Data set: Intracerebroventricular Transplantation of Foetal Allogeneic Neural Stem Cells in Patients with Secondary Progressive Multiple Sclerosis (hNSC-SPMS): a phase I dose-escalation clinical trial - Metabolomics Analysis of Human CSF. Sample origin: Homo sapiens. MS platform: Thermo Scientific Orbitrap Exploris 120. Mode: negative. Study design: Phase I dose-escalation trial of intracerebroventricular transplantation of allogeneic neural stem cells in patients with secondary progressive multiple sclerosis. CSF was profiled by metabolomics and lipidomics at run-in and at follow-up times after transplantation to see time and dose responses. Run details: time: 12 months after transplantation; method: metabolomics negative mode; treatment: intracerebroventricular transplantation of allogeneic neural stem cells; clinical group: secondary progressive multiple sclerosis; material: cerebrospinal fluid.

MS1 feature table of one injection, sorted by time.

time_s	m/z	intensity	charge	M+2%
37	87.9726	2.9e5	-	-
37	132.9368	2.9e5	-	-
37	365.2465	2.6e5	1	39
37	785.0030	1.8e5	-	-
37	248.0235	1.8e5	-	-
37	89.9697	1.5e5	-	-
37	482.1612	1.5e5	-	-
37	66.0098	1.4e5	-	-
37	204.0336	1.4e5	-	-
37	837.0076	1.4e5	-	-
37	144.9700	1.4e5	-	-
37	695.3330	1.3e5	-	-
37	783.0058	1.3e5	-	-
37	254.0783	1.2e5	-	-
37	125.9464	1.1e5	-	-
37	152.9960	1.1e5	-	-
37	233.0778	1.0e5	-	-
37	118.9986	9.8e4	-	-
37	872.0103	9.6e4	-	-
37	501.0868	9.2e4	-	-
37	575.1058	9.1e4	-	-
37	552.6597	8.8e4	-	-
37	68.0142	7.7e4	-	-
37	229.0120	7.5e4	-	-
37	786.3347	7.4e4	-	-
37	274.1045	1.3e6	1	-
37	497.0928	9.0e5	1	50
37	96.9697	5.4e5	-	-
37	573.1083	4.5e5	-	-
37	88.9880	3.6e5	-	-
37	179.9030	2.2e5	-	-
37	211.0013	1.7e5	-	-
37	103.0037	1.6e5	-	-
37	288.7784	1.5e5	3	-
37	344.0754	1.4e5	-	-
37	543.1593	1.2e5	-	-
37	396.1148	1.1e5	-	-
37	766.0021	1.1e5	-	-
37	275.1250	9.6e4	-	-
37	498.3246	9.2e4	-	-
38	147.0299	1.0e6	-	-
38	333.0594	4.1e5	1	-
38	148.8639	3.3e5	-	-
38	241.0119	3.2e5	-	-
38	230.0670	2.5e5	-	-
38	197.8080	1.8e5	-	-
38	98.9668	1.6e5	-	-
38	782.3418	1.4e5	-	-
38	515.9925	1.2e5	-	-
38	839.3365	1.2e5	-	-
38	393.2776	1.1e5	-	-
38	425.0710	1.1e5	-	-
38	499.6563	1.0e5	-	-
38	340.9176	1.0e5	-	-
38	177.0406	1.0e5	-	-
38	326.0649	9.9e4	-	-
38	497.6591	9.6e4	-	-
38	260.0889	8.9e4	-	-
38	201.0709	8.5e4	-	-
38	171.0064	1.4e6	-	-
38	193.0353	3.9e5	-	-
38	837.3406	2.6e5	-	-
38	572.1119	2.3e5	-	-
38	694.6669	1.8e5	-	-
38	696.6643	1.5e5	-	-
38	356.9827	1.4e5	-	-
38	719.1491	1.3e5	-	-
38	264.9056	1.1e5	-	-
38	191.0558	1.5e6	1	-
38	179.0561	8.4e5	-	-
38	142.9729	3.7e5	-	-
38	72.9431	2.9e5	-	-
38	836.0096	2.5e5	-	-
38	838.6717	2.5e5	-	-
38	695.9983	2.3e5	-	-
38	693.3354	2.1e5	-	-
38	193.9789	2.1e5	-	-
38	802.0056	2.0e5	-	-
38	659.3317	2.0e5	-	-
38	836.6749	1.9e5	-	-
38	132.0303	1.7e5	-	-
38	80.9749	1.6e5	-	-
38	197.9732	1.6e5	-	-
38	197.0222	1.5e5	-	-
38	245.1144	1.4e5	-	-
38	676.3331	1.3e5	-	-
38	517.9887	1.3e5	-	-
38	462.9892	1.3e5	-	-
38	766.6678	1.2e5	-	-
38	307.1148	1.1e5	-	-
38	236.0677	1.1e5	-	-
38	123.9494	1.0e5	-	-
38	330.4814	8.7e4	-	-
38	82.9719	8.5e4	-	-
38	640.9989	7.3e4	-	-
38	166.8366	1.4e6	-	-
38	168.8320	1.4e6	-	-
38	105.0194	9.7e5	-	-
38	140.9759	4.5e5	-	-
38	70.9461	3.5e5	-	-
38	195.9760	2.9e5	-	-
38	296.0381	2.8e5	-	-
38	170.8295	2.4e5	-	-
38	169.8316	2.2e5	-	-
38	259.0130	2.2e5	-	-
38	117.0194	2.2e5	-	-
38	353.0595	1.6e5	-	-
38	574.1092	1.4e5	-	-
38	173.0455	1.1e5	-	-
38	261.0286	1.0e5	-	-
38	74.9402	6.7e4	-	-
39	154.9337	1.1e6	-	-
39	204.8254	1.0e6	-	-
39	228.9526	5.0e5	-	-
39	170.8333	3.8e5	-	-
39	248.9658	2.9e5	-	-
39	172.8302	2.2e5	-	-
39	160.8421	1.4e5	-	-
39	262.7840	9.9e5	-	-
39	226.9964	1.7e5	-	-
40	789.4674	1.0e6	-	-
40	332.7508	9.3e5	-	-
40	192.9885	4.1e5	-	-
40	206.9387	1.3e6	-	-
40	284.7750	1.3e6	-	-
40	576.5651	1.1e6	-	-
40	286.7721	9.8e5	-	-
40	282.7779	6.7e5	-	-
40	156.8778	6.4e5	-	-
40	108.9020	4.8e5	-	-
40	125.0011	3.1e5	-	-
40	194.9875	1.8e5	-	-
40	296.8395	1.2e6	-	-
40	205.0176	6.9e5	-	-
40	124.9914	3.9e5	-	-
40	499.0400	1.4e6	-	-
40	213.0171	1.2e6	-	-
40	189.0404	1.2e6	-	-
40	200.9726	1.0e6	-	-
40	219.0455	6.1e5	-	-
40	74.9619	4.2e5	-	-
41	177.0405	1.5e6	-	-
41	217.0484	1.4e6	-	-
41	267.0462	1.2e6	-	-
41	403.0834	1.2e6	-	-
41	402.9741	1.2e6	-	-
41	309.0681	1.1e6	-	-
41	267.0721	7.7e5	-	-
41	701.0232	6.4e5	-	-
41	484.9776	6.2e5	-	-
41	714.9549	5.7e5	-	-
41	200.0541	5.6e5	-	-
41	632.9521	5.6e5	-	-
41	159.0299	5.6e5	-	-
41	797.0415	5.5e5	-	-
41	440.9985	4.7e5	-	-
41	555.0772	4.7e5	-	-
41	187.0379	4.5e5	-	-
41	276.9925	4.3e5	-	-
41	322.9683	4.3e5	-	-
41	114.0278	4.2e5	-	-
41	125.0244	4.0e5	-	-
41	120.0316	3.0e5	-	-
41	485.0244	2.9e5	-	-
41	186.0384	2.3e5	-	-
41	139.0377	2.2e5	-	-
41	830.9497	2.2e5	-	-
41	325.1253	1.0e6	-	-
41	619.0196	9.6e5	-	-
41	118.0510	7.7e5	-	-
41	391.0712	7.4e5	-	-
41	211.0823	6.3e5	-	-
41	235.0200	6.2e5	-	-
41	473.0741	6.2e5	-	-
41	213.0493	5.5e5	-	-
41	358.9955	5.5e5	-	-
41	343.0622	5.4e5	-	-
41	821.0030	5.2e5	-	-
41	376.0714	5.1e5	-	-
41	98.0248	4.6e5	-	-
41	298.1143	4.2e5	-	-
41	74.0248	4.1e5	-	-
41	83.0251	3.8e5	-	-
41	724.9836	3.5e5	-	-
41	903.0056	3.3e5	-	-
41	170.0435	2.6e5	-	-
41	649.0103	2.6e5	-	-
41	635.0147	1.8e5	-	-
41	102.0560	1.5e5	-	-
41	88.0404	1.3e6	-	-
41	130.0622	9.8e5	-	-
41	738.9998	9.4e5	1	-
41	495.0062	8.0e5	-	-
41	121.0506	6.5e5	-	-
41	642.9811	5.7e5	-	-
41	413.0531	4.5e5	-	-
41	331.0502	4.1e5	-	-
41	294.0684	3.8e5	-	-
41	658.0002	3.3e5	-	-
41	495.0561	2.9e5	-	-
41	649.0303	2.2e5	-	-
41	297.1191	1.2e6	-	-
41	154.0622	8.7e5	-	-
41	249.0469	4.1e5	-	-
41	317.0232	4.1e5	-	-
41	628.9659	2.8e5	-	-
41	245.0019	2.4e5	-	-
41	590.9417	2.1e5	-	-
41	546.9626	1.9e5	-	-
42	245.0642	1.2e6	-	-
42	112.9857	1.0e6	-	-
42	233.0778	5.4e5	-	-
42	327.0676	4.8e5	-	-
42	523.0022	4.7e5	-	-
42	183.0274	2.3e5	-	-
42	553.0117	2.3e5	-	-
42	480.9911	1.6e5	-	-
42	191.0197	1.4e6	-	-
42	241.0121	1.1e6	-	-
42	83.0139	9.5e5	-	-
42	219.0146	9.0e5	-	-
42	197.0431	7.0e5	-	-
42	211.0220	5.8e5	-	-
42	165.0769	5.8e5	-	-
42	73.0295	5.4e5	-	-
42	197.0676	4.7e5	-	-
42	157.0871	4.2e5	-	-
42	184.0591	3.9e5	-	-
42	398.9883	3.1e5	-	-
42	605.0051	3.1e5	-	-
42	295.1035	2.2e5	-	-
42	591.0250	1.0e6	1	-
42	567.0273	4.3e5	-	-
42	287.0385	4.0e5	-	-
42	672.9915	2.8e5	-	-
42	740.9790	2.0e5	-	-
42	630.9809	1.8e5	-	-
43	560.9779	9.7e5	1	-
43	600.9710	6.6e5	-	-
43	467.0112	6.1e5	-	-
43	221.0020	4.1e5	-	-
43	572.9753	3.7e5	-	-
43	288.9894	3.0e5	-	-
43	577.0099	2.7e5	-	-
43	443.0136	2.6e5	-	-
43	654.9787	2.0e5	-	-
43	845.9668	2.0e5	-	-
43	568.9432	1.7e5	-	-
43	508.9383	1.5e5	-	-
43	75.0088	1.3e6	-	-
43	478.9748	1.3e6	-	-
43	314.9687	9.1e5	-	-
43	164.0717	7.9e5	-	-
43	182.0128	6.6e5	-	-
43	584.9392	4.5e5	-	-
43	682.9738	3.6e5	-	-
43	656.9106	3.5e5	-	-
43	525.0165	3.5e5	-	-
43	596.9368	3.0e5	-	-
43	585.9651	2.7e5	-	-
43	190.9550	2.6e5	-	-
43	549.0145	2.3e5	-	-
43	788.9368	2.2e5	-	-
43	754.9945	2.1e5	-	-
43	452.9958	2.0e5	-	-
43	316.9846	2.0e5	-	-
43	464.9594	1.9e5	-	-
43	778.9556	1.6e5	-	-
43	396.9717	1.3e6	-	-
43	696.9890	1.2e6	1	-
43	248.9968	1.2e6	-	-
43	524.9674	8.5e5	-	-
43	518.9674	7.6e5	-	-
43	575.9970	7.4e5	1	-
43	666.9425	5.8e5	-	-
43	544.9636	5.4e5	-	-
43	370.9924	4.8e5	-	-
43	510.0252	4.5e5	-	-
43	726.9321	4.0e5	-	-
43	706.9348	3.1e5	-	-
43	658.9759	3.0e5	-	-
43	597.9456	2.8e5	-	-
43	626.9663	2.5e5	-	-
43	246.0747	2.2e5	-	-
43	590.9887	2.1e5	-	-
43	304.9399	1.8e5	-	-
43	556.9633	1.3e5	-	-
43	802.9534	1.0e6	-	-
43	354.9611	5.7e5	-	-
43	591.9471	5.2e5	-	-
43	157.0119	3.9e5	-	-
43	326.9663	3.7e5	-	-
43	408.9693	3.3e5	-	-
43	624.9316	2.7e5	-	-
43	347.0199	2.5e5	-	-
43	342.9975	1.6e5	-	-
43	496.4481	1.6e5	-	-
44	474.9411	8.2e5	-	-
44	436.9642	6.6e5	-	-
44	892.8865	5.5e5	-	-
44	580.9055	4.9e5	-	-
44	768.8727	4.2e5	-	-
44	272.9581	3.7e5	-	-
44	654.9211	3.3e5	-	-
44	701.4557	2.4e5	-	-
44	717.9072	2.4e5	-	-
44	772.9065	2.1e5	-	-
44	553.9467	1.5e5	-	-
44	182.9887	1.2e6	-	-
44	232.9655	1.0e6	-	-
44	490.9725	5.4e5	-	-
44	164.9781	5.3e5	-	-
44	466.9539	4.7e5	-	-
44	850.8755	3.2e5	1	-
44	671.9048	3.2e5	-	-
44	638.9191	3.1e5	-	-
44	672.4348	2.9e5	-	-
44	329.9877	5.0e5	-	-
44	558.9612	4.6e5	-	-
44	533.9859	4.6e5	-	-
44	384.9507	4.1e5	-	-
44	630.9598	4.0e5	-	-
44	502.9360	3.1e5	-	-
44	712.9841	2.7e5	-	-
44	916.8474	2.6e5	-	-
44	802.8964	2.6e5	-	-
44	560.9093	2.4e5	-	-
44	639.9155	2.3e5	-	-
44	736.9242	2.3e5	-	-
44	732.9026	1.9e5	-	-
44	565.9273	1.9e5	-	-
44	414.0064	1.6e5	-	-
44	730.8958	1.5e5	-	-
44	149.0095	1.2e5	-	-
44	671.9332	8.7e5	-	-
44	826.9148	7.1e5	-	-
44	642.9120	5.7e5	-	-
44	548.9569	5.6e5	-	-
44	908.9178	5.3e5	-	-
44	652.4388	5.0e5	-	-
44	581.9145	4.3e5	-	-
44	679.9200	3.6e5	-	-
44	769.8813	2.8e5	-	-
44	631.4331	2.7e5	-	-
44	487.9308	2.5e5	-	-
44	789.8777	2.4e5	-	-
44	529.9399	2.4e5	-	-
44	577.9206	2.2e5	-	-
44	138.9991	2.1e5	-	-
44	773.9052	1.8e5	-	-
44	908.8604	1.6e5	-	-
45	84.9907	1.4e6	-	-
45	100.9856	9.1e5	-	-
45	685.9306	3.4e5	-	-
45	278.9865	3.4e5	-	-
45	778.9347	3.0e5	-	-
45	525.4689	2.4e5	-	-
45	578.9540	2.3e5	-	-
45	834.8443	2.3e5	-	-
45	287.9772	1.7e5	-	-
45	683.8847	1.4e5	-	-
45	91.0221	1.4e6	-	-
45	346.0189	1.2e6	-	-
45	744.9116	8.8e5	-	-
45	426.9613	8.2e5	-	-
45	589.9302	7.3e5	-	-
45	508.9644	6.9e5	-	-
45	728.8804	5.8e5	-	-
45	683.9136	5.6e5	-	-
45	705.9245	4.9e5	-	-
45	646.8774	4.8e5	-	-
45	675.8981	4.6e5	1	-
45	100.0097	4.0e5	-	-
45	507.9269	3.8e5	-	-
45	566.4706	3.7e5	-	-
45	558.4549	3.2e5	-	-
45	475.9505	3.2e5	-	-
45	519.9075	2.5e5	-	-
45	512.9866	2.3e5	-	-
45	127.0377	2.2e5	-	-
45	650.8994	2.2e5	-	-
45	604.8668	2.1e5	-	-
45	721.9182	2.1e5	-	-
45	606.9284	2.0e5	-	-
45	248.9855	1.8e5	-	-
45	904.8667	1.7e5	-	-
45	811.8894	1.6e5	-	-
45	894.9017	1.5e5	-	-
45	678.8823	1.4e5	-	-
45	607.9480	1.4e5	-	-
45	622.9160	1.4e6	1	-
45	720.9503	1.2e6	-	-
45	632.9489	5.2e5	-	-
45	614.9289	4.3e5	-	-
45	601.9108	4.0e5	-	-
45	451.9833	3.9e5	-	-
45	734.9471	3.8e5	-	-
45	618.9229	3.4e5	-	-
45	619.4526	3.1e5	-	-
45	603.9278	3.0e5	-	-
